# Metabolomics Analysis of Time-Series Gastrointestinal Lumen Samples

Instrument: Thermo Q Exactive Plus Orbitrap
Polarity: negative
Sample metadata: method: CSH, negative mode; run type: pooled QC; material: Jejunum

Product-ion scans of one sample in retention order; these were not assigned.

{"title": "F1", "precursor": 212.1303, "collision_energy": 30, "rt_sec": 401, "m_z": [92.0490,134.0266,136.0420,141.0000,146.0959,148.1116,156.0107], "ab": [31,6,23,31,48,100,19]}

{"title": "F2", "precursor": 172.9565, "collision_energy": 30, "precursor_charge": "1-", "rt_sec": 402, "m_z": [76.9685,154.9458,172.9564], "ab": [2,100,20]}

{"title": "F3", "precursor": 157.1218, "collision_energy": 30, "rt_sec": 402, "m_z": [75.0072,92.0492,93.0523,95.0706,96.9741,98.9374,113.0956,113.9247,157.1219], "ab": [10,3,9,2,2,19,3,58,100]}

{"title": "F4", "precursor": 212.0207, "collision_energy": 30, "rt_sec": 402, "m_z": [92.0490,136.0422,141.0000,146.0958,148.1116,156.0110,197.0097,212.0247], "ab": [33,22,32,47,100,20,6,5]}

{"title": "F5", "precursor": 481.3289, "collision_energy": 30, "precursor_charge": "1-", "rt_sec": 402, "m_z": [76.0025,81.0867,154.8475,202.9855,409.6619], "ab": [76,84,96,100,91]}

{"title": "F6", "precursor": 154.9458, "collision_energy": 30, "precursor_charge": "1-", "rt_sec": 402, "m_z": [72.9914,133.1071,154.9458], "ab": [5,1,100]}

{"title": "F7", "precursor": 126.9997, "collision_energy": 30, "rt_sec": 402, "m_z": [88.5696], "ab": [100]}

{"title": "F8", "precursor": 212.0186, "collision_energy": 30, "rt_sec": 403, "m_z": [92.0490,134.0266,136.0421,140.9999,146.0959,148.1115,156.0110], "ab": [32,6,28,38,50,100,21]}

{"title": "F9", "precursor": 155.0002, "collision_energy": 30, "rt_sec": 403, "m_z": [72.9914,149.0550], "ab": [100,15]}

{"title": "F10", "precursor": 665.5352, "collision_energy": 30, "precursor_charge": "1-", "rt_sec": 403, "m_z": [76.4519,90.4488,94.4437,182.8425,202.9811], "ab": [65,57,60,72,100]}

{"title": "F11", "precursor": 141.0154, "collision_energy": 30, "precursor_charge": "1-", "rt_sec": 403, "m_z": [72.0415,75.0317,76.0360,82.0602,98.9287,98.9400,103.1246,104.0760,109.9218,113.9715,116.9142,118.9305,121.1012,126.9339], "ab": [69,70,74,74,65,70,87,63,72,68,67,87,59,100]}

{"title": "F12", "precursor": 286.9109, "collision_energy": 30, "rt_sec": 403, "m_z": [150.0503,202.9780,228.4588,232.9237], "ab": [2,3,2,100]}

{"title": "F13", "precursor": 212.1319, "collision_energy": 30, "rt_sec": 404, "m_z": [92.0490,134.0265,136.0421,140.9999,146.0959,148.1115,156.0110,212.1357], "ab": [31,4,21,32,46,100,21,8]}

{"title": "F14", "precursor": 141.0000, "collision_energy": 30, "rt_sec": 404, "m_z": [70.0720,71.9336,77.9886,83.0251,83.9420,93.8782,95.0955,96.9721,111.8918,116.8884,121.9209,139.1112], "ab": [80,68,84,100,83,83,76,83,87,68,69,89]}

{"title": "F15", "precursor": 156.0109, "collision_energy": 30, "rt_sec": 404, "m_z": [78.9717,79.9795,92.0490,156.0109], "ab": [3,3,44,100]}

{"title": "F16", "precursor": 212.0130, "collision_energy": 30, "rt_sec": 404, "m_z": [92.0490,134.0268,136.0420,140.9999,146.0959,148.1116,156.0107], "ab": [31,5,24,35,46,100,25]}

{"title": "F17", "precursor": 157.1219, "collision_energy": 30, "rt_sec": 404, "m_z": [75.0070,89.0221,93.0524,96.9748,98.9376,102.0262,113.0954,113.9247,151.9321,157.1219], "ab": [9,3,4,3,15,2,3,62,3,100]}

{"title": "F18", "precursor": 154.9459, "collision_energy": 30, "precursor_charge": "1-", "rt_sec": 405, "m_z": [72.9913,80.4313,154.9458], "ab": [6,1,100]}

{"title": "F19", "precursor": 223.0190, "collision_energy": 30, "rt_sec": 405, "m_z": [141.0155,165.0497,201.1410], "ab": [100,3,5]}

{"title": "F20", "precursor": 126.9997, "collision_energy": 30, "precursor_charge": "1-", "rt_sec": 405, "m_z": [85.2916,95.0350], "ab": [86,100]}

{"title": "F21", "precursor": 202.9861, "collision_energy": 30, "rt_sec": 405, "m_z": [90.9695,115.8378,160.9749,174.9909,202.9862], "ab": [9,7,36,100,47]}

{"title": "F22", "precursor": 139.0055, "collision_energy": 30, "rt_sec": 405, "m_z": [87.8638,90.8638,96.9584,139.0056], "ab": [5,5,100,30]}

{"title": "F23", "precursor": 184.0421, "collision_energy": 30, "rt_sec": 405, "m_z": [76.9684,157.8220,166.0315,184.0421], "ab": [4,2,4,100]}

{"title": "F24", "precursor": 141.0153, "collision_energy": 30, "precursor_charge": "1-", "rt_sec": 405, "m_z": [106.1897,107.9305], "ab": [100,97]}

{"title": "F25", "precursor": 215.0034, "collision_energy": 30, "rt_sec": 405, "m_z": [92.0489,93.0519,136.0216,138.0377,139.0411,142.9950,143.9984,147.0992,149.1151,154.9458,158.0069,172.9565,196.9941], "ab": [2,4,2,3,3,4,4,14,38,100,2,18,12]}

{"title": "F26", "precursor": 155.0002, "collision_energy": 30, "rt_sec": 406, "m_z": [72.9913,76.5505,87.1144,111.4634], "ab": [100,16,15,17]}

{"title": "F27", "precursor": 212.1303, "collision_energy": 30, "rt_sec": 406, "m_z": [92.0489,134.0267,136.0420,140.9999,146.0959,148.1116,156.0108], "ab": [34,5,24,38,46,100,22]}

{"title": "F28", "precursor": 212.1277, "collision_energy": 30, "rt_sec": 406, "m_z": [92.0490,134.0269,136.0420,140.9999,146.0959,148.1116,156.0109], "ab": [30,6,23,34,47,100,22]}

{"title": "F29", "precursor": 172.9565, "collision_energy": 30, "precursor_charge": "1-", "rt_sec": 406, "m_z": [76.9683,154.9149,154.9458,172.9564], "ab": [2,1,100,20]}

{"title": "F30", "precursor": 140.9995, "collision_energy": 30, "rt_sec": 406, "m_z": [71.8777,71.8956,74.0213,74.0921,75.0712,75.9655,78.9515,93.0599,101.0571,108.0046,118.9770,121.1357,123.8792,135.0193,138.8900], "ab": [94,92,82,97,88,77,81,82,100,87,80,99,81,76,88]}

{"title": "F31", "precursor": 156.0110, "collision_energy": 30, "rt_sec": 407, "m_z": [78.9716,79.1030,79.9796,92.0489,156.0109], "ab": [3,1,4,47,100]}

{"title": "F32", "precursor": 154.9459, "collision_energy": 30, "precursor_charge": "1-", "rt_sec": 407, "m_z": [72.9915,154.9458], "ab": [8,100]}

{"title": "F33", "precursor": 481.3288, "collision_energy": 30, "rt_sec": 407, "m_z": [83.2130,86.8400,88.7800,89.3598,90.5449,94.5500,99.7820,113.8150,306.1732,391.2337], "ab": [56,60,52,59,59,57,69,65,65,100]}

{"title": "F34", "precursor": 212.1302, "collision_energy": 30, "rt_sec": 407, "m_z": [92.0491,134.0264,136.0421,141.0000,146.0959,148.1116,156.0107], "ab": [33,6,24,32,50,100,20]}

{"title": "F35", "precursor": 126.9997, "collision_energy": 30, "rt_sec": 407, "m_z": [126.9036], "ab": [100]}

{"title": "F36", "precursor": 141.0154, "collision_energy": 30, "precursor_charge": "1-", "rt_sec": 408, "m_z": [103.9414,133.7997], "ab": [99,100]}

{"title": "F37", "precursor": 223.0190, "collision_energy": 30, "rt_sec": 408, "m_z": [100.1042,128.8918,141.0153,141.0513], "ab": [3,3,100,3]}

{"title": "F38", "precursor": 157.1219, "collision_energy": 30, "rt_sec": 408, "m_z": [75.0072,92.9390,93.0524,96.9748,98.9376,110.1519,113.9247,157.1218], "ab": [9,2,5,2,19,2,56,100]}

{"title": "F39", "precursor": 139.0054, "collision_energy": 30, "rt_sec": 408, "m_z": [96.9584,125.8804,139.0059], "ab": [100,4,29]}

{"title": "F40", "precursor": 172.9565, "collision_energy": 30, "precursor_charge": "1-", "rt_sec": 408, "m_z": [76.9684,154.9458,154.9834,172.9564], "ab": [2,100,1,20]}

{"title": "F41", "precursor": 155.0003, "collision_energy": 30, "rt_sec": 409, "m_z": [71.9807,72.9913,75.9012], "ab": [26,100,23]}

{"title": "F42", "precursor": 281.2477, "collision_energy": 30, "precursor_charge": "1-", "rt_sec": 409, "m_z": [98.6018,281.2476], "ab": [1,100]}

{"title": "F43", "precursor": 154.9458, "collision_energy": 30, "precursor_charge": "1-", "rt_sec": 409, "m_z": [72.9915,75.2004,78.9921,154.9458], "ab": [6,1,1,100]}

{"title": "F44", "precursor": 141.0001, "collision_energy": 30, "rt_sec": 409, "m_z": [73.3852,77.2767,80.6850,100.5955], "ab": [100,92,87,97]}

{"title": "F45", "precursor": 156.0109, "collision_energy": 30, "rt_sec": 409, "m_z": [78.9717,79.9796,92.0489,137.9992,156.0110], "ab": [2,2,49,1,100]}

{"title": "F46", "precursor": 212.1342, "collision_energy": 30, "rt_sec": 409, "m_z": [92.0490,134.0266,136.0422,140.9999,146.0959,148.1116,156.0110,197.0117], "ab": [35,5,23,29,47,100,19,8]}

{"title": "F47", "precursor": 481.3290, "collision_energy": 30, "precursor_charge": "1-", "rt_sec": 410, "m_z": [84.3267,123.7249,163.7421,201.1386,391.2331], "ab": [34,36,40,100,80]}

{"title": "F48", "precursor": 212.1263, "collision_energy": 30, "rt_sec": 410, "m_z": [92.0490,134.0262,136.0422,141.0000,146.0959,148.1116,156.0109,212.1236], "ab": [34,6,23,35,51,100,23,7]}

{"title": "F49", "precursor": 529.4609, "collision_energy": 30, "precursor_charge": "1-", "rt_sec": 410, "m_z": [267.2679,529.4608], "ab": [1,100]}

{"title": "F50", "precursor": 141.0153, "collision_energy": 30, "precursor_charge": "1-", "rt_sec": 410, "m_z": [89.5549,103.3107], "ab": [93,100]}

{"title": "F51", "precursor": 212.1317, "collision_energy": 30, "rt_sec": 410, "m_z": [92.0490,136.0422,140.9999,146.0959,148.1116,156.0109], "ab": [30,25,27,43,100,20]}

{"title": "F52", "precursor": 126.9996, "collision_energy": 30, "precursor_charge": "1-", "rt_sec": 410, "m_z": [72.9256,92.5899,93.6977], "ab": [100,86,93]}

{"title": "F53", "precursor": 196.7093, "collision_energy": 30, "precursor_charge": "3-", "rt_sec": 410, "m_z": [70.8347,169.3680,176.9279,202.8812,321.0503,331.9713,551.3942], "ab": [78,67,100,87,71,71,93]}

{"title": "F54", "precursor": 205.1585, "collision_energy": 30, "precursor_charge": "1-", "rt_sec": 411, "m_z": [94.1065,150.1198,167.9816,200.9238,202.9669,205.1585], "ab": [1,1,2,2,2,100]}

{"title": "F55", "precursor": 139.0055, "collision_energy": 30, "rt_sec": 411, "m_z": [70.0375,70.6321,78.1213,96.9586,139.0053], "ab": [5,6,4,100,28]}

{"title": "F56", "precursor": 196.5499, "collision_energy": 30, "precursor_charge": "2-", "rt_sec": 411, "m_z": [114.0058,142.0511,154.9460,176.9286,181.0002], "ab": [24,27,55,100,58]}

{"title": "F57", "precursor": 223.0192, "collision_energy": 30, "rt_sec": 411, "m_z": [81.9245,121.0608,141.0154,141.0520], "ab": [3,3,100,4]}

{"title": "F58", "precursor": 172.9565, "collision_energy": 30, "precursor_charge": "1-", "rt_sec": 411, "m_z": [76.9682,154.9458,154.9761,172.9564], "ab": [2,100,2,20]}

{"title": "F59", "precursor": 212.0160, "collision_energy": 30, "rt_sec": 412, "m_z": [92.0490,134.0263,136.0422,140.9999,146.0959,148.1116,156.0111,212.0127], "ab": [31,6,22,37,48,100,20,7]}

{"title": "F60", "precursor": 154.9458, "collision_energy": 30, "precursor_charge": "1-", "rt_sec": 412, "m_z": [72.9914,80.3524,80.3608,154.9458], "ab": [3,1,1,100]}
